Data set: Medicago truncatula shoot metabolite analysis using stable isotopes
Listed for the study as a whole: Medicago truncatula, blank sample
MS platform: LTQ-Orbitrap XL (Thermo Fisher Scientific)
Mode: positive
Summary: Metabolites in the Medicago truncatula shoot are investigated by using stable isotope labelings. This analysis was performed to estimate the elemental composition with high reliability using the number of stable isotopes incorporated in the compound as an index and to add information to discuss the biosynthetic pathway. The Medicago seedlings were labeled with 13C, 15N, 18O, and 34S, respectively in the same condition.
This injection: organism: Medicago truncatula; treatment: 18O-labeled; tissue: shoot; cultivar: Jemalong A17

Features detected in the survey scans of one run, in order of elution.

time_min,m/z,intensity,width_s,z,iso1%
46.36,655.513,1.6e5,47,-,-
46.36,751.295,1.1e5,9,1,37
46.36,106.291,1.0e5,58,-,-
46.42,613.503,1.2e5,43,1,41
46.42,613.463,1.1e5,55,1,53
46.51,938.593,6.3e5,55,-,-
46.51,758.530,5.7e5,55,-,-
46.51,772.586,1.1e5,303,1,47
46.54,760.589,4.2e5,458,-,-
46.54,940.598,1.4e5,58,1,37
46.54,975.545,1.2e5,64,1,52
46.57,654.510,3.4e5,55,-,-
46.57,957.064,1.2e5,49,-,-
46.57,599.504,1.2e5,621,-,-
46.61,711.497,3.0e5,546,1,48
46.64,958.627,2.6e5,60,-,-
46.67,842.564,1.2e5,32,1,48
46.67,847.519,9.7e4,45,1,53
46.76,843.488,1.1e5,24,-,-
46.83,688.525,1.3e5,30,1,36
47.11,769.612,1.7e5,78,-,-
47.14,773.625,4.1e5,74,-,-
47.14,774.628,4.0e5,74,-,-
47.14,775.632,3.3e5,78,1,62
47.14,771.618,3.2e5,80,-,-
47.14,770.615,2.4e5,76,-,-
47.20,279.159,2.1e5,13,1,17
47.20,305.172,9.7e4,15,1,17
47.23,772.622,3.7e5,80,-,-
47.26,768.608,1.2e5,74,-,-
47.35,298.246,9.9e4,20,-,-
47.41,327.272,3.0e5,547,-,-
47.41,417.279,1.2e5,16,1,26
47.50,297.243,4.9e5,20,-,-
47.50,279.232,1.3e5,15,-,-
47.53,771.505,4.9e5,13,1,50
47.53,829.508,3.0e5,13,1,49
47.53,609.452,2.0e5,13,1,47
47.53,736.490,9.9e4,80,-,-
47.57,716.514,2.4e5,111,-,-
47.60,461.340,1.1e5,13,1,38
47.69,751.295,1.2e5,13,1,47
47.78,841.472,1.7e5,13,1,52
47.78,101.071,9.8e4,440,-,-
47.81,834.540,2.3e5,240,-,-
47.84,720.551,1.7e5,32,1,44
47.84,640.445,1.1e5,32,1,24
47.84,298.274,1.1e5,13,1,18
47.93,722.556,1.7e5,28,1,43
48.00,626.318,9.8e4,12,1,38
48.06,686.449,2.4e5,27,1,35
48.06,691.403,2.4e5,19,1,36
48.19,226.159,5.8e5,10,1,16
48.22,660.424,3.8e5,21,1,33
48.32,313.274,2.1e5,52,1,22
48.32,646.287,1.5e5,11,1,35
48.32,697.453,1.0e5,11,1,32
48.35,935.640,2.6e5,50,-,-
48.35,537.536,1.4e5,234,-,-
48.35,735.541,1.2e5,48,-,-
48.35,651.242,1.2e5,11,1,41
48.35,368.316,9.8e4,11,-,-
48.35,417.279,9.2e4,13,1,35
48.38,753.552,6.4e5,52,1,49
48.38,573.488,2.2e5,56,1,40
48.38,335.258,2.1e5,60,-,-
48.38,915.605,2.1e5,56,-,-
48.38,787.485,1.5e5,13,-,-
48.38,392.288,1.0e5,45,-,-
48.48,784.477,4.2e5,29,1,46
48.51,934.637,6.4e5,54,-,-
48.51,391.285,3.8e5,52,-,-
48.51,103.626,1.2e5,54,-,-
48.54,787.499,5.4e5,10,1,45
48.54,822.537,5.0e5,10,1,48
48.54,625.447,2.0e5,10,1,45
48.54,916.608,1.2e5,52,1,55
48.61,654.435,1.4e5,27,1,28
48.61,278.248,1.4e5,12,1,18
48.61,736.544,1.0e5,60,1,41
48.81,845.503,9.8e4,12,1,45
48.94,505.328,9.3e4,45,-,-
49.04,504.324,3.2e5,45,-,-
49.04,686.521,2.4e5,25,1,40
49.04,587.362,1.1e5,48,1,39
49.04,710.508,1.0e5,25,-,-
49.07,532.356,2.6e5,48,1,38
49.07,487.298,2.2e5,43,1,31
49.07,958.647,2.1e5,45,1,56
49.10,963.603,1.2e5,46,-,-
49.23,506.254,5.6e5,11,1,34
49.23,489.228,4.7e5,11,1,33
49.23,413.283,3.5e5,13,1,31
49.23,534.286,2.6e5,11,1,34
49.23,411.278,2.2e5,13,1,30
49.23,511.210,1.2e5,11,1,31
49.26,124.087,2.6e5,443,-,-
49.29,778.554,1.9e5,47,-,-
49.29,759.542,1.8e5,49,1,54
49.32,228.232,1.6e5,13,-,-
49.32,854.564,9.4e4,22,1,58
49.35,859.519,1.2e5,18,1,48
49.38,717.419,1.5e5,13,1,41
49.38,712.463,1.3e5,13,1,35
49.44,777.552,4.0e5,55,-,-
49.44,617.509,2.2e5,69,-,-
49.44,597.488,1.4e5,47,-,-
49.44,337.274,1.1e5,51,-,-
49.47,763.518,2.8e5,119,-,-
49.47,623.433,9.7e4,33,1,37
49.50,820.521,5.2e5,11,1,47
49.50,803.495,1.2e5,13,1,60
49.60,764.522,1.5e5,107,-,-
49.60,337.144,1.2e5,13,-,-
49.63,646.287,2.2e5,11,1,35
49.63,651.242,1.6e5,11,1,32
49.63,463.131,9.6e4,11,1,29
49.72,619.414,1.5e5,26,1,41
49.75,702.214,2.6e5,33,1,45
49.82,603.419,1.3e5,34,1,48
49.85,663.454,5.0e5,129,-,-
49.85,605.423,1.9e5,30,1,39
49.89,708.512,3.8e5,117,1,49
49.89,772.595,1.7e5,58,-,-
49.89,861.535,1.1e5,27,1,43
50.11,839.497,1.5e5,233,1,51
50.14,835.546,9.7e4,159,-,-
50.17,462.442,5.9e5,32,1,31
50.17,685.436,2.8e5,103,1,44
50.17,986.606,1.0e5,20,1,61
50.21,664.458,2.4e5,119,1,25
50.25,445.345,1.1e5,20,1,39
50.25,487.342,1.0e5,23,1,30
50.37,798.610,1.5e5,58,1,49
50.37,829.508,1.4e5,24,1,54
50.37,824.553,1.1e5,26,1,48
50.37,803.565,9.4e4,54,-,-
50.40,690.508,1.9e5,101,-,-
50.40,942.557,1.3e5,31,-,-
50.40,985.384,1.1e5,13,1,63
50.49,608.296,5.8e5,29,-,-
50.49,941.554,2.1e5,31,-,-
50.49,1271.744,2.0e5,25,1,78
50.49,970.611,1.7e5,20,1,59
50.49,975.567,1.7e5,21,1,53
50.49,611.468,1.1e5,27,1,39
50.49,773.521,1.0e5,23,1,53
50.61,631.279,1.2e5,27,-,-
50.67,856.525,1.9e5,93,1,47
50.67,778.539,1.9e5,84,-,-
50.67,729.527,1.2e5,158,-,-
50.67,861.480,1.1e5,91,-,-
50.67,766.560,9.8e4,91,-,-
50.70,731.435,1.1e5,17,1,50
50.73,336.326,3.5e5,24,1,24
50.76,726.480,1.1e5,18,1,37
50.89,743.435,4.2e5,14,1,46
50.89,738.480,2.7e5,14,1,46
50.89,728.523,2.6e5,171,-,-
50.89,721.453,1.1e5,16,1,47
50.92,806.543,1.2e5,20,-,-
51.03,344.316,1.1e5,15,-,-
51.13,792.564,9.9e4,23,-,-
51.17,790.547,9.8e4,27,1,55
51.24,353.121,1.2e5,17,1,14
51.27,422.291,1.6e5,12,1,20
51.27,405.264,1.4e5,10,1,25
51.27,450.322,9.6e4,14,-,-
51.31,783.503,3.3e5,23,1,43
51.31,427.246,2.4e5,12,1,26
51.31,599.468,1.9e5,23,1,41
51.31,280.270,1.0e5,12,-,-
51.34,778.549,5.1e5,21,1,46
51.34,245.227,2.3e5,14,1,19
51.41,375.269,4.9e5,10,1,31
51.44,732.563,3.0e5,25,1,41
51.44,968.595,1.4e5,21,1,53
51.48,973.551,1.5e5,21,1,48
51.48,985.384,1.0e5,13,1,44
51.51,756.549,1.8e5,27,1,46
51.62,716.568,1.5e5,31,1,44
51.70,718.572,4.7e5,31,1,42
51.70,778.538,1.2e5,68,-,-
51.73,395.284,4.3e5,13,1,31
51.73,935.572,1.0e5,27,1,55
51.77,336.326,1.9e5,18,1,24
51.81,930.616,1.4e5,27,1,54
51.84,370.332,1.5e5,15,1,26
51.84,865.363,1.2e5,15,1,46
51.95,280.264,4.5e5,18,1,20
51.99,885.332,2.1e5,13,1,48
51.99,489.358,1.7e5,16,1,33
51.99,880.376,1.3e5,13,1,47
51.99,487.354,9.9e4,16,1,38
52.03,449.365,1.4e5,16,1,33
52.03,447.361,9.8e4,18,1,35
52.07,427.246,2.0e5,14,1,26
52.11,789.514,3.2e5,23,1,44
52.11,684.204,1.3e5,91,1,49
52.15,784.558,1.4e5,21,1,49
52.15,820.594,1.3e5,28,1,56
52.15,924.271,1.2e5,48,1,81
52.15,733.479,1.1e5,71,-,-
52.26,690.541,2.9e5,22,1,40
52.39,956.632,1.7e5,22,1,64
52.39,961.587,1.3e5,22,1,58
52.46,827.493,3.5e5,31,1,53
52.46,822.537,2.5e5,28,1,53
52.46,401.285,1.5e5,14,1,30
52.50,649.445,1.3e5,26,1,44
52.54,554.177,4.7e5,12,1,32
52.54,371.102,2.1e5,12,1,28
52.62,482.457,1.0e5,46,1,34
52.66,610.185,2.3e5,49,1,33
52.74,732.563,4.3e5,34,1,46
52.74,756.549,3.8e5,37,1,44
52.89,445.345,2.1e5,14,1,29
52.89,443.341,1.7e5,14,1,37
53.04,615.499,3.1e5,24,1,36
53.12,827.493,2.9e5,15,1,44
53.12,822.537,1.0e5,17,1,53
53.19,623.434,3.3e5,15,1,40
53.19,621.429,2.7e5,15,1,42
53.19,601.415,2.4e5,18,1,49
53.22,643.411,3.0e5,18,1,41
53.22,641.407,1.0e5,15,1,37
53.22,619.415,9.8e4,18,1,41
53.41,782.579,1.1e5,23,1,47
53.45,787.534,1.3e5,21,1,52
53.49,829.508,2.4e5,19,1,53
53.49,824.553,2.0e5,19,1,48
53.53,572.514,2.0e5,23,1,32
53.57,685.466,9.6e4,18,1,41
53.75,827.493,1.6e5,12,1,53
53.78,813.492,1.5e5,56,1,48
53.97,607.427,3.3e5,34,1,38
53.97,775.537,2.1e5,35,1,45
53.97,335.258,1.3e5,37,1,22
53.97,757.526,9.7e4,35,1,55
54.00,595.473,1.1e5,33,1,43
54.23,813.513,1.0e5,14,1,50
54.23,808.558,1.0e5,12,1,53
54.54,256.264,5.6e5,17,1,19
54.68,982.647,1.3e5,19,1,55
54.71,987.603,1.2e5,19,1,60
54.92,946.647,3.7e5,30,1,54
54.92,951.603,3.4e5,32,1,55
54.92,789.516,1.8e5,20,1,54
54.98,265.253,1.5e5,17,1,20
55.01,282.287,1.5e5,9,-,-
55.05,282.284,1.3e5,19,-,-
55.05,953.608,1.0e5,32,1,34
55.05,803.596,1.0e5,98,-,-
55.08,627.460,6.3e5,21,1,41
55.11,627.417,1.6e5,18,1,53
55.11,587.424,1.0e5,24,1,45
55.14,645.471,2.4e5,27,1,40
55.18,593.277,1.2e5,15,1,41
55.21,803.565,5.0e5,41,1,51
55.21,595.281,4.6e5,15,1,39
55.25,798.610,5.3e5,41,1,49
55.25,935.572,1.0e5,24,1,57
55.25,930.616,1.0e5,26,1,52
55.52,429.373,5.2e5,28,1,31
55.52,850.252,2.5e5,23,1,73
55.60,785.518,1.4e5,21,1,47
55.60,780.563,1.4e5,21,1,46
55.68,587.424,1.7e5,24,1,36
55.68,627.416,9.5e4,24,1,38
55.72,776.233,3.5e5,19,1,64
55.84,282.279,2.6e5,22,1,20
55.96,733.479,9.8e4,141,-,-
56.12,728.523,1.4e5,149,1,47
56.31,589.440,4.0e5,23,1,43
56.31,570.433,3.0e5,30,1,37
56.31,571.429,2.7e5,21,-,-
56.31,569.425,2.6e5,23,-,-
56.31,605.434,1.6e5,23,1,37
56.35,587.435,1.9e5,23,1,47
56.35,551.426,1.2e5,18,1,42
56.35,445.368,1.1e5,23,1,30
56.47,813.513,3.3e5,21,1,54
56.47,808.558,2.2e5,23,1,53
56.58,716.557,1.4e5,25,1,40
56.73,940.603,1.0e5,20,1,72
56.73,945.556,9.5e4,18,1,55
56.77,623.276,1.1e5,11,1,35
56.81,934.648,1.1e5,14,1,55
56.81,680.481,9.6e4,18,-,-
56.85,939.603,1.7e5,13,-,-
56.85,685.437,1.1e5,9,1,43
56.88,144.982,3.4e5,6,-,-
56.88,165.114,1.7e5,6,-,-
56.88,272.151,1.6e5,8,-,-
56.88,146.980,1.3e5,10,-,-
56.88,125.107,1.0e5,10,-,-
56.91,479.221,6.2e5,8,-,-
56.91,571.304,3.3e5,8,-,-
